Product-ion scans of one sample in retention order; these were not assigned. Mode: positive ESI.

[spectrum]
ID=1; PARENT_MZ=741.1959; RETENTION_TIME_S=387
[299.060,100] / [281.051,56] / [359.029,43] /
[149.045,37] / [341.016,35] / [503.114,34] /
[415.041,29] / [355.070,28] / [429.086,25] /
[300.060,22] / [356.070,19] / [430.089,19] /
[239.096,19] / [301.057,17] / [147.064,17] /
[504.105,15] / [282.053,15] / [285.009,15] /
[505.115,12] / [167.054,11] / [431.085,11] /
[357.072,11] / [342.021,10] / [417.033,8] /
[225.041,8] / [685.435,8] / [302.054,8] /
[361.022,8]

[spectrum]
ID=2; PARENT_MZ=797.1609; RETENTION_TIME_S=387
[797.153,100] / [685.441,24] / [793.714,21] /
[686.442,17] / [107.965,14] / [425.208,13] /
[371.147,13] / [518.756,12] / [436.988,12] /
[530.565,12] / [465.757,11] / [221.077,11] /
[392.310,11] / [536.976,11] / [139.104,10] /
[421.777,10] / [468.004,10] / [581.439,10] /
[501.762,10] / [341.018,9] / [513.370,9] /
[635.501,9] / [693.620,9] / [582.974,9] /
[795.525,9] / [130.065,9] / [219.919,9] /
[459.694,9]

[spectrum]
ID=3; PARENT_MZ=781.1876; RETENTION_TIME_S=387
[781.189,100] / [371.102,9] / [355.072,6] /
[299.062,5] / [373.102,5] / [372.102,5] /
[431.088,5] / [356.074,4] / [447.120,4] /
[357.065,3] / [445.117,2] / [359.027,2] /
[430.091,2] / [358.073,2] / [446.114,2] /
[223.061,2] / [281.050,2] / [282.050,1] /
[374.095,1] / [360.028,1] / [361.024,1] /
[285.007,1] / [504.112,1] / [239.094,1] /
[448.111,1] / [116.081,1] / [208.031,1] /
[207.035,1]

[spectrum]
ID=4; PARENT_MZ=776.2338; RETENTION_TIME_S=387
[355.068,100] / [371.102,94] / [445.122,47] /
[372.100,44] / [299.060,31] / [429.089,30] /
[356.070,29] / [446.122,25] / [341.018,21] /
[447.128,21] / [281.053,21] / [373.097,21] /
[503.103,20] / [297.083,19] / [223.062,19] /
[360.029,18] / [357.064,17] / [431.097,16] /
[300.059,15] / [285.006,13] / [359.025,12] /
[267.998,12] / [448.119,12] / [430.089,11] /
[504.107,11] / [225.044,10] / [505.098,9] /
[286.020,8]

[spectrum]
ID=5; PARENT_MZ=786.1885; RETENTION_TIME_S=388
[783.182,100] / [784.183,70] / [782.189,66] /
[124.087,25] / [786.192,10] / [663.457,8] /
[123.091,6] / [551.334,5] / [623.456,4] /
[368.743,4] / [165.021,4] / [456.898,4] /
[617.381,4] / [664.458,4] / [557.639,4] /
[613.298,4] / [125.081,3] / [301.066,3] /
[360.060,3] / [371.202,3] / [496.965,3] /
[268.999,3] / [486.974,3] / [607.398,3] /
[251.145,3] / [264.851,3] / [425.867,3] /
[548.802,3]

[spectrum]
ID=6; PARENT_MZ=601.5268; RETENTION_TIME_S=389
[601.526,100] / [208.919,11] / [395.216,10] /
[478.200,10] / [367.196,9] / [315.803,8] /
[437.188,8] / [178.997,8] / [586.521,8] /
[599.410,8] / [314.758,7] / [427.246,7] /
[511.444,7] / [599.548,7] / [156.992,7] /
[270.766,7] / [568.311,7] / [136.048,7] /
[266.862,7] / [271.085,7] / [379.170,7] /
[599.492,7] / [553.929,6] / [138.905,6] /
[304.978,6] / [397.790,6] / [567.206,6] /
[585.230,6]

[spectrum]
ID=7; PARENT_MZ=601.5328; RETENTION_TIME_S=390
[601.532,100] / [107.969,17] / [192.906,9] /
[165.018,9] / [206.194,8] / [313.905,8] /
[216.923,8] / [599.503,8] / [285.011,7] /
[576.035,7] / [408.011,7] / [282.278,7] /
[353.308,7] / [463.153,7] / [82.949,6] /
[213.005,6] / [463.233,6] / [489.079,6] /
[516.444,6] / [598.317,6] / [267.873,6] /
[432.720,6] / [355.186,5] / [304.964,5] /
[471.328,5] / [476.052,5] / [486.007,5] /
[557.503,5]

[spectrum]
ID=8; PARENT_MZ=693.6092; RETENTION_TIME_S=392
[693.619,100] / [675.608,9] / [676.604,7] /
[190.899,7] / [439.313,7] / [677.619,7] /
[571.304,6] / [336.978,5] / [524.981,5] /
[527.919,5] / [210.883,5] / [294.139,5] /
[462.800,5] / [400.820,4] / [600.926,4] /
[537.816,4] / [576.626,4] / [291.075,4] /
[332.956,4] / [526.008,4] / [115.053,4] /
[681.469,4] / [564.661,3] / [305.185,3] /
[592.368,3] / [595.401,3] / [302.820,3] /
[395.278,3]

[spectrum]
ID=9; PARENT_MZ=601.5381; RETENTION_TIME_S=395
[477.300,100] / [561.249,98] / [599.524,90] /
[516.273,84] / [431.357,82] / [449.807,80] /
[183.957,76] / [433.902,75] / [520.001,75] /
[334.176,73] / [232.995,71] / [164.991,69] /
[333.174,69] / [80.950,67] / [433.126,67] /
[457.204,67] / [493.333,67] / [576.004,67] /
[448.770,61] / [557.017,61] / [245.943,57] /
[310.943,57] / [598.246,57] / [123.038,55] /
[159.079,55] / [435.269,53] / [466.712,53] /
[543.672,53]

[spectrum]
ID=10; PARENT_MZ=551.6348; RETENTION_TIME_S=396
[551.640,100] / [383.169,12] / [384.746,10] /
[265.219,10] / [293.137,9] / [404.799,9] /
[465.013,9] / [225.129,9] / [303.838,8] /
[352.277,8] / [363.215,8] / [549.063,8] /
[150.938,8] / [158.969,8] / [387.953,8] /
[343.763,7] / [96.920,7] / [181.948,7] /
[532.515,7] / [371.104,6] / [465.142,6] /
[535.451,6] / [439.005,6] / [532.360,6] /
[548.147,6] / [267.001,5] / [300.349,5] /
[381.295,5]

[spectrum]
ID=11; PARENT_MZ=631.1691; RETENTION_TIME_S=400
[631.169,100] / [371.115,10] / [223.231,8] /
[373.100,8] / [217.990,8] / [281.045,8] /
[355.065,8] / [374.101,8] / [189.095,8] /
[350.303,8] / [173.073,7] / [545.706,7] /
[223.055,7] / [268.975,6] / [377.738,6] /
[468.263,6] / [292.232,6] / [353.255,6] /
[357.059,6] / [537.720,6] / [250.969,6] /
[346.780,5] / [265.105,5] / [629.667,5] /
[167.013,5] / [373.077,5] / [461.973,5] /
[437.194,5]

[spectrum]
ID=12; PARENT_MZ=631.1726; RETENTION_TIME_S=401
[631.173,100] / [373.102,10] / [356.073,10] /
[629.600,9] / [223.061,9] / [372.110,8] /
[268.992,6] / [467.212,6] / [355.071,5] /
[612.983,5] / [573.622,5] / [371.101,5] /
[463.852,5] / [180.867,5] / [203.031,5] /
[225.049,5] / [345.021,5] / [357.073,5] /
[440.813,5] / [341.805,5] / [432.074,5] /
[235.164,5] / [370.733,5] / [462.412,5] /
[421.761,4] / [629.546,4] / [222.998,4] /
[241.095,4]

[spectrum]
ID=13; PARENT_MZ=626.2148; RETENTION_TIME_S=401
[623.029,100] / [624.029,22] / [371.104,11] /
[355.070,9] / [541.014,7] / [622.025,7] /
[372.101,6] / [299.065,6] / [540.000,5] /
[477.987,4] / [223.062,4] / [477.004,3] /
[373.102,3] / [136.047,3] / [569.353,3] /
[356.079,3] / [311.945,3] / [623.365,2] /
[624.551,2] / [149.033,2] / [300.056,2] /
[355.380,2] / [445.113,2] / [623.512,2]

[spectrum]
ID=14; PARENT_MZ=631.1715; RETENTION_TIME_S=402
[631.172,100] / [225.070,12] / [107.967,10] /
[345.221,10] / [358.076,8] / [364.404,8] /
[389.070,8] / [432.823,8] / [329.127,8] /
[343.070,8] / [404.178,8] / [292.842,7] /
[587.302,7] / [338.994,7] / [343.179,7] /
[219.964,6] / [443.193,6] / [139.035,6] /
[389.748,6] / [571.394,6] / [183.964,6] /
[305.934,6] / [474.728,6] / [599.590,6] /
[82.945,6] / [232.905,6] / [463.307,6] /
[624.931,6]

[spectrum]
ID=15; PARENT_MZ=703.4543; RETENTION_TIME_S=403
[703.453,100] / [266.998,20] / [499.217,13] /
[676.998,13] / [455.731,13] / [431.086,12] /
[361.227,11] / [348.928,11] / [586.617,11] /
[258.828,10] / [408.284,10] / [162.908,10] /
[390.881,10] / [701.425,10] / [80.952,10] /
[150.101,10] / [578.951,10] / [125.064,9] /
[608.127,9] / [336.119,9] / [359.185,9] /
[429.081,9] / [137.060,8] / [445.116,8] /
[468.208,8] / [298.081,7] / [598.444,7] /
[661.174,7]

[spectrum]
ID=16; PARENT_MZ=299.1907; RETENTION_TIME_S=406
[82.944,100] / [158.962,84] / [243.088,79] /
[172.008,74] / [228.090,74] / [257.134,51]

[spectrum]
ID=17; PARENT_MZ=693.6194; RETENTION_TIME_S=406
[693.613,100] / [675.597,18] / [676.598,9] /
[123.079,8] / [439.309,7] / [378.321,5] /
[505.321,5] / [266.021,5] / [263.796,4] /
[439.207,4] / [335.865,4] / [406.332,4] /
[505.924,4] / [676.992,4] / [371.819,4] /
[386.939,4] / [496.999,4] / [254.242,4] /
[318.090,4] / [691.436,4] / [691.643,4] /
[281.835,3] / [418.978,3] / [440.315,3] /
[512.855,3] / [691.502,3] / [434.359,3] /
[597.156,3]

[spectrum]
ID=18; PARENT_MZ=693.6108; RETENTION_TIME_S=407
[693.615,100] / [675.607,8] / [439.315,6] /
[676.621,6] / [590.671,4] / [678.504,4] /
[291.084,4] / [534.926,4] / [665.354,4] /
[583.165,3] / [80.947,3] / [191.035,3] /
[286.047,3] / [311.291,3] / [581.992,3] /
[576.363,3] / [121.065,3] / [207.993,3] /
[303.020,3] / [349.863,3] / [366.158,3] /
[689.143,2] / [690.438,2] / [678.562,2] /
[294.880,2] / [633.156,2] / [637.144,2] /
[677.572,2]

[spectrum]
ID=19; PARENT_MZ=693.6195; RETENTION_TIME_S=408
[693.618,100] / [677.588,19] / [676.610,17] /
[675.608,16] / [690.536,10] / [256.814,10] /
[267.155,9] / [440.310,8] / [190.896,8] /
[528.056,8] / [414.979,8] / [200.857,7] /
[601.339,7] / [158.966,6] / [306.829,6] /
[409.255,6] / [196.092,6] / [389.033,6] /
[395.235,6] / [510.930,6] / [277.069,6] /
[292.900,6] / [529.046,6] / [441.322,6] /
[497.029,6] / [637.313,6] / [224.028,5] /
[587.997,5]

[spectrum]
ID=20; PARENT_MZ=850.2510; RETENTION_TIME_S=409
[371.100,100] / [355.070,65] / [372.106,49] /
[356.067,31] / [357.064,30] / [445.118,26] /
[359.027,21] / [429.085,21] / [299.062,19] /
[281.053,17] / [239.096,17] / [373.099,17] /
[297.081,15] / [360.031,14] / [223.064,14] /
[446.118,14] / [447.118,14] / [361.027,13] /
[503.108,10] / [415.040,9] / [341.023,9] /
[250.971,7] / [300.058,7] / [431.096,7] /
[579.126,7] / [266.991,7] / [326.969,7] /
[342.015,7]

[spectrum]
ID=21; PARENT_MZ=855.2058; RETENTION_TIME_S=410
[855.206,100] / [371.105,12] / [372.103,10] /
[355.070,8] / [357.068,6] / [356.075,6] /
[373.097,5] / [447.114,3] / [446.120,3] /
[360.030,3] / [431.083,3] / [223.065,2] /
[430.088,2] / [299.062,2] / [853.253,2] /
[429.087,2] / [297.083,2] / [375.096,2] /
[300.062,2] / [445.116,2] / [298.081,2] /
[301.058,2] / [358.068,2] / [359.029,2] /
[283.055,2] / [852.243,2] / [851.275,2] /
[281.047,1]

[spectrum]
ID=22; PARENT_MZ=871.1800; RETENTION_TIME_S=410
[871.178,100] / [225.040,16] / [373.351,13] /
[849.294,11] / [577.123,11] / [307.903,10] /
[425.728,10] / [598.663,10] / [867.288,10] /
[541.126,10] / [868.573,10] / [293.877,9] /
[500.833,9] / [859.676,9] / [356.126,9] /
[643.676,9] / [716.807,9] / [433.080,8] /
[474.657,8] / [540.994,8] / [281.838,8] /
[523.004,7] / [823.248,7] / [685.763,7] /
[370.995,7] / [412.968,7] / [609.712,7] /
[196.859,6]

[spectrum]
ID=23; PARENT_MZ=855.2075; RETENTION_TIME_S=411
[855.207,100] / [355.070,11] / [357.068,8] /
[372.101,8] / [371.102,8] / [356.068,7] /
[373.101,7] / [447.118,4] / [430.094,3] /
[374.102,3] / [299.064,3] / [429.091,3] /
[445.121,3] / [446.123,2] / [223.063,2] /
[297.087,2] / [852.260,2] / [359.030,2] /
[360.031,2] / [341.010,2] / [281.051,2] /
[285.008,1] / [207.030,1] / [224.070,1] /
[300.072,1] / [851.262,1] / [853.251,1] /
[298.082,1]

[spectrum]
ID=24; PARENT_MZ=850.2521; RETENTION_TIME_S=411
[355.070,100] / [371.101,95] / [445.120,41] /
[372.103,36] / [299.063,35] / [356.068,31] /
[429.089,27] / [357.069,22] / [359.028,22] /
[430.089,21] / [341.015,19] / [285.008,19] /
[446.120,17] / [297.080,15] / [223.064,14] /
[373.098,14] / [225.042,12] / [207.029,11] /
[281.053,11] / [503.113,11] / [816.211,10] /
[850.248,10] / [504.111,9] / [519.145,9] /
[282.053,8] / [447.116,8] / [448.122,7] /
[360.032,6]

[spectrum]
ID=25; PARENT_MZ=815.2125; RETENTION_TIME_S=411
[355.071,100] / [299.060,37] / [281.049,26] /
[239.094,20] / [357.070,18] / [221.084,18] /
[356.069,17] / [300.066,16] / [415.039,16] /
[285.007,14] / [167.055,13] / [222.090,12] /
[429.087,10] / [266.999,10] / [326.959,10] /
[396.696,8] / [358.075,8] / [149.062,7] /
[344.971,7] / [617.195,7] / [282.053,7] /
[523.131,7] / [361.031,7] / [441.705,7] /
[553.639,7] / [812.497,7] / [356.044,6] /
[770.009,6]

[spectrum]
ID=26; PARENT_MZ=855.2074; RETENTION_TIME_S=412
[855.206,100] / [355.068,12] / [371.099,10] /
[446.121,7] / [445.117,7] / [373.103,5] /
[356.067,4] / [297.083,4] / [372.100,3] /
[447.118,3] / [357.069,3] / [300.061,3] /
[359.029,2] / [361.026,2] / [448.124,2] /
[283.046,2] / [281.054,2] / [342.013,2] /
[358.064,2] / [429.083,2] / [299.072,2] /
[285.012,2] / [374.093,2] / [298.089,2] /
[301.061,1] / [375.093,1] / [239.079,1] /
[360.021,1]

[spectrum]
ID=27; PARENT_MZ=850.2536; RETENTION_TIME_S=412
[371.102,100] / [355.070,89] / [445.120,50] /
[356.069,35] / [446.122,25] / [357.072,24] /
[359.027,21] / [285.009,20] / [299.061,20] /
[297.083,19] / [223.063,17] / [372.101,15] /
[429.085,14] / [281.050,14] / [373.105,13] /
[167.052,10] / [430.083,10] / [225.040,9] /
[850.241,9] / [358.062,8] / [221.082,8] /
[341.018,8] / [816.210,8] / [447.123,7] /
[207.030,7] / [342.017,7] / [313.112,6] /
[817.216,6]

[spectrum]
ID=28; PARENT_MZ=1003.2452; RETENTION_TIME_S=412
[1003.245,100] / [355.069,84] / [429.090,37] /
[224.072,35] / [371.102,35] / [356.066,26] /
[446.119,23] / [372.102,22] / [999.281,20] /
[986.958,19] / [967.233,18] / [218.021,17] /
[437.205,17] / [1000.292,17] / [374.104,16] /
[357.064,16] / [430.080,16] / [696.990,16] /
[445.115,14] / [326.804,14] / [300.077,14] /
[306.817,14] / [360.040,14] / [549.608,14] /
[569.171,14] / [717.273,13] / [361.020,13] /
[375.116,13]

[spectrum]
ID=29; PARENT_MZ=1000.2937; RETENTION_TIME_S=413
[371.104,100] / [355.068,65] / [301.060,31] /
[223.061,27] / [503.116,22] / [341.018,21] /
[372.108,21] / [445.126,20] / [356.068,19] /
[431.087,18] / [266.996,18] / [429.078,18] /
[307.961,14] / [336.983,14] / [693.463,13] /
[551.717,13] / [1000.291,13] / [641.339,12] /
[505.106,12] / [582.805,12] / [280.143,12] /
[446.079,12] / [449.093,12] / [254.824,11] /
[358.071,11] / [538.970,11] / [450.127,11] /
[187.167,10]

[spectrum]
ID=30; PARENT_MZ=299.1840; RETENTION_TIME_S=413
[299.183,100] / [242.872,9] / [242.285,7] /
[282.278,5] / [251.971,5]

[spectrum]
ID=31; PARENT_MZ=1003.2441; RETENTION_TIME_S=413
[1003.237,100] / [355.068,45] / [429.092,42] /
[372.103,41] / [371.103,35] / [445.117,30] /
[357.080,28] / [285.019,27] / [431.082,27] /
[373.100,26] / [430.097,25] / [298.085,22] /
[358.071,22] / [762.244,22] / [558.237,21] /
[356.068,20] / [537.920,19] / [263.141,19] /
[497.784,19] / [418.037,18] / [503.104,18] /
[259.939,18] / [634.377,18] / [359.019,17] /
[447.124,17] / [685.447,17] / [835.606,17] /
[999.271,17]

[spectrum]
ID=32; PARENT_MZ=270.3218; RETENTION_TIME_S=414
[254.251,100] / [151.939,79] / [230.136,73] /
[186.223,71] / [132.987,65] / [233.066,65] /
[226.218,54]

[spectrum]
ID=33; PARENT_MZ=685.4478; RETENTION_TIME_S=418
[685.438,100] / [408.117,11] / [216.920,8] /
[90.979,7] / [235.131,7] / [287.014,7] /
[351.178,7] / [213.016,7] / [630.594,7] /
[198.834,7] / [264.819,7] / [83.908,6] /
[371.932,6] / [378.997,6] / [683.442,6] /
[537.009,6] / [233.177,6] / [380.181,6] /
[499.795,6] / [351.767,5] / [406.347,5] /
[391.823,5] / [471.763,5] / [567.605,5] /
[354.378,5] / [541.390,5] / [665.118,5] /
[283.261,5]

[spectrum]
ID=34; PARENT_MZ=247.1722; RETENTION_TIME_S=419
[124.086,100] / [125.090,11] / [163.970,7] /
[153.980,7] / [231.139,7] / [116.954,6] /
[135.968,6] / [144.986,6] / [151.111,6] /
[206.135,6] / [148.086,6] / [206.153,6] /
[80.946,5] / [187.045,4] / [129.939,3]

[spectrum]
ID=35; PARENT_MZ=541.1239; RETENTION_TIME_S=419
[541.118,100] / [80.949,22] / [539.328,17] /
[196.864,14] / [269.150,11] / [500.365,10] /
[515.183,10] / [256.819,9] / [90.980,9] /
[175.029,9] / [345.024,9] / [362.751,9] /
[475.850,9] / [284.297,8] / [301.053,8] /
[133.086,8] / [206.123,8] / [313.104,8] /
[530.666,8] / [392.827,8] / [499.434,8] /
[538.414,8] / [538.551,8] / [117.961,8] /
[184.888,8] / [190.900,8] / [223.885,8] /
[357.999,8]

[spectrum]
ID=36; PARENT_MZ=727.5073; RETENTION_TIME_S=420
[685.438,100] / [686.443,39] / [687.461,15] /
[685.368,12] / [82.949,12] / [727.505,12] /
[80.947,10] / [370.773,10] / [291.161,9] /
[679.318,9] / [468.349,8] / [663.457,8] /
[664.924,8] / [698.953,8] / [253.109,8] /
[216.926,8] / [422.888,8] / [354.976,8] /
[439.202,7] / [553.389,7] / [594.820,7] /
[596.126,7] / [614.013,7] / [548.349,7] /
[346.986,6] / [560.021,6] / [634.978,6] /
[263.045,6]

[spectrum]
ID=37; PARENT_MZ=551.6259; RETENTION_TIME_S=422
[551.632,100] / [383.817,9] / [509.965,8] /
[298.343,8] / [212.260,8] / [322.979,7] /
[98.919,7] / [463.963,7] / [216.922,7] /
[303.831,7] / [357.200,7] / [548.534,6] /
[122.067,6] / [212.903,6] / [313.323,6] /
[290.982,6] / [383.020,6] / [526.965,6] /
[452.201,6] / [514.966,6] / [522.121,6] /
[327.224,5] / [448.774,5] / [489.036,5] /
[299.270,5] / [492.204,5] / [499.200,5] /
[550.118,5]

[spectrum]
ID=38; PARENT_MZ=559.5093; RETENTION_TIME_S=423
[559.517,100] / [107.968,17] / [388.119,12] /
[266.903,9] / [291.163,9] / [223.886,9] /
[226.955,9] / [383.211,9] / [330.853,8] /
[401.779,8] / [557.488,8] / [162.980,8] /
[298.828,8] / [441.139,8] / [355.222,7] /
[205.043,7] / [272.791,7] / [462.996,7] /
[181.049,6] / [557.006,6] / [80.946,6] /
[223.022,6] / [450.889,6] / [210.889,6] /
[286.985,5] / [357.145,5] / [498.239,5] /
[521.991,5]

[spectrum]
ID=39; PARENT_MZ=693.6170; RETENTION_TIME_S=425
[693.615,100] / [439.324,15] / [632.400,8] /
[675.635,8] / [176.042,7] / [582.376,7] /
[486.965,6] / [676.609,6] / [661.323,6] /
[689.726,6] / [387.948,6] / [353.828,6] /
[677.583,6] / [165.013,5] / [669.273,5] /
[187.949,5] / [309.127,5] / [182.889,5] /
[434.752,5] / [565.729,5] / [316.764,5] /
[679.589,5] / [80.948,5] / [691.408,5] /
[345.834,5] / [420.795,4] / [630.989,4] /
[657.000,4]

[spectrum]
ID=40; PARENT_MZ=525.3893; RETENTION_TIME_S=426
[525.392,100] / [522.596,40] / [507.421,13] /
[523.591,13] / [184.888,12] / [192.967,12] /
[469.186,12] / [324.988,11] / [363.848,9] /
[208.897,9] / [333.288,9] / [360.937,9] /
[488.476,9] / [351.015,8] / [466.239,8] /
[140.065,8] / [294.930,8] / [323.095,8] /
[203.028,7] / [326.147,7] / [416.713,7] /
[483.011,7] / [331.853,7] / [282.805,7] /
[283.174,7] / [287.913,7] / [303.921,7] /
[384.981,7]

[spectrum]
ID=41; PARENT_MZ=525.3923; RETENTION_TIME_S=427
[525.386,100] / [522.591,46] / [113.073,18] /
[401.088,17] / [523.601,17] / [209.913,15] /
[140.067,14] / [162.915,14] / [523.437,14] /
[341.203,13] / [484.049,12] / [139.914,11] /
[186.123,11] / [486.291,10] / [400.998,10] /
[157.084,10] / [301.168,10] / [507.414,9] /
[510.397,9] / [325.998,9] / [211.905,8] /
[418.110,8] / [482.367,8] / [203.009,8] /
[231.009,8] / [231.056,8] / [272.858,8] /
[468.132,8]

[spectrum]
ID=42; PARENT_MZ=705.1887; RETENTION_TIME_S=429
[705.185,100] / [247.167,22] / [256.813,16] /
[371.100,15] / [140.068,14] / [138.913,13] /
[225.065,13] / [448.143,13] / [80.950,12] /
[129.943,12] / [274.879,12] / [681.459,12] /
[318.856,12] / [519.687,12] / [644.018,11] /
[268.070,11] / [671.564,11] / [307.902,11] /
[341.803,11] / [476.415,11] / [303.904,10] /
[581.821,10] / [344.858,10] / [673.049,10] /
[361.982,10] / [164.918,10] / [115.954,9] /
[354.859,9]

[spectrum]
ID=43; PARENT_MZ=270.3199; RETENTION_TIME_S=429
[270.316,100] / [213.017,9] / [120.997,8] /
[136.052,7] / [90.976,6] / [208.895,5] /
[236.940,4] / [254.244,4]

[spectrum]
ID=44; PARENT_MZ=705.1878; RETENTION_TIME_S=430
[705.189,100] / [355.069,9] / [249.878,8] /
[566.925,7] / [264.833,7] / [371.104,7] /
[298.079,7] / [141.092,7] / [156.988,7] /
[373.117,6] / [463.002,6] / [561.174,6] /
[258.814,6] / [281.849,6] / [466.815,6] /
[80.948,6] / [495.263,6] / [84.080,6] /
[255.983,6] / [268.983,6] / [469.170,6] /
[176.976,6] / [455.210,6] / [462.958,6] /
[664.450,6] / [341.167,5] / [673.017,5] /
[201.958,5]

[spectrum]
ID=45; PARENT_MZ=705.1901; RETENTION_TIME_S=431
[705.193,100] / [372.103,11] / [500.998,8] /
[373.104,7] / [307.072,6] / [252.094,6] /
[569.392,5] / [381.161,5] / [355.068,5] /
[365.161,5] / [368.949,5] / [404.776,5] /
[368.829,5] / [618.291,5] / [269.002,5] /
[161.977,4] / [282.967,4] / [682.988,4] /
[132.974,4] / [165.928,4] / [465.877,4] /
[374.114,4] / [158.967,4] / [357.069,4] /
[420.294,4] / [80.947,4] / [287.010,4] /
[299.056,4]

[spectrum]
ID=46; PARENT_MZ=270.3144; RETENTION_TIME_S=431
[270.311,100] / [254.128,9] / [143.030,8] /
[213.011,8] / [186.223,8] / [135.006,7] /
[124.114,6] / [228.997,6] / [140.888,6] /
[142.897,4]

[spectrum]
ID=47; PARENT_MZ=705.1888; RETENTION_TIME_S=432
[705.187,100] / [431.083,9] / [702.573,7] /
[323.178,6] / [569.396,6] / [191.158,5] /
[373.099,5] / [617.799,5] / [308.117,5] /
[388.882,5] / [122.936,5] / [171.056,5] /
[228.967,5] / [390.983,5] / [265.105,5] /
[196.861,4] / [80.948,4] / [107.964,4] /
[220.147,4] / [223.069,4] / [282.055,4] /
[447.090,4] / [570.395,4] / [644.044,4] /
[483.888,4] / [531.484,4] / [632.611,4] /
[190.014,4]

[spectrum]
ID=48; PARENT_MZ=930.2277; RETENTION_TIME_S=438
[930.225,100] / [373.095,27] / [928.284,18] /
[136.050,17] / [283.965,14] / [479.725,13] /
[915.425,13] / [137.060,13] / [680.984,12] /
[327.176,12] / [701.007,12] / [357.064,12] /
[586.920,11] / [587.557,11] / [196.990,11] /
[359.852,11] / [371.109,11] / [926.084,11] /
[286.957,11] / [297.970,11] / [450.113,9] /
[458.871,9] / [814.958,9] / [880.688,9] /
[346.247,9] / [398.883,9] / [437.188,9] /
[608.039,9]

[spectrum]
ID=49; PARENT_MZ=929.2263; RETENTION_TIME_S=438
[929.225,100] / [371.107,11] / [355.075,10] /
[429.095,8] / [445.117,5] / [373.102,5] /
[357.069,5] / [372.098,5] / [239.096,5] /
[299.053,5] / [374.107,4] / [430.081,3] /
[927.277,3] / [843.570,3] / [338.952,3] /
[662.766,3] / [209.004,3] / [735.737,3] /
[178.987,3] / [615.107,3] / [620.177,3] /
[657.743,3] / [920.297,3] / [446.131,2] /
[621.779,2] / [657.961,2] / [926.263,2] /
[226.066,2]

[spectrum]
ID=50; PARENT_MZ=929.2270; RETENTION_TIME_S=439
[929.229,100] / [355.069,14] / [372.107,12] /
[281.050,11] / [430.094,8] / [431.091,6] /
[149.043,6] / [925.266,6] / [342.013,5] /
[373.101,5] / [356.064,5] / [374.110,5] /
[422.873,5] / [154.973,5] / [327.852,5] /
[445.123,5] / [634.407,4] / [893.217,4] /
[167.047,4] / [417.035,4] / [371.106,4] /
[359.036,4] / [156.839,3] / [263.220,3] /
[91.062,3] / [149.953,3] / [267.000,3] /
[926.259,3]

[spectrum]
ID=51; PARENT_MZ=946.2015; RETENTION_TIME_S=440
[946.194,100] / [80.948,14] / [776.717,10] /
[541.122,9] / [218.918,8] / [453.016,8] /
[218.982,8] / [405.128,7] / [410.846,7] /
[501.060,7] / [513.194,7] / [942.190,7] /
[292.965,7] / [638.779,6] / [643.787,6] /
[309.129,6] / [445.760,6] / [755.311,6] /
[226.959,6] / [470.960,6] / [501.800,6] /
[422.940,5] / [481.717,5] / [667.020,5] /
[768.971,5] / [842.821,5] / [780.975,5] /
[355.886,5]

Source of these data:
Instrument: maXis
Run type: blank
Study: DrugMetabolism
Tags: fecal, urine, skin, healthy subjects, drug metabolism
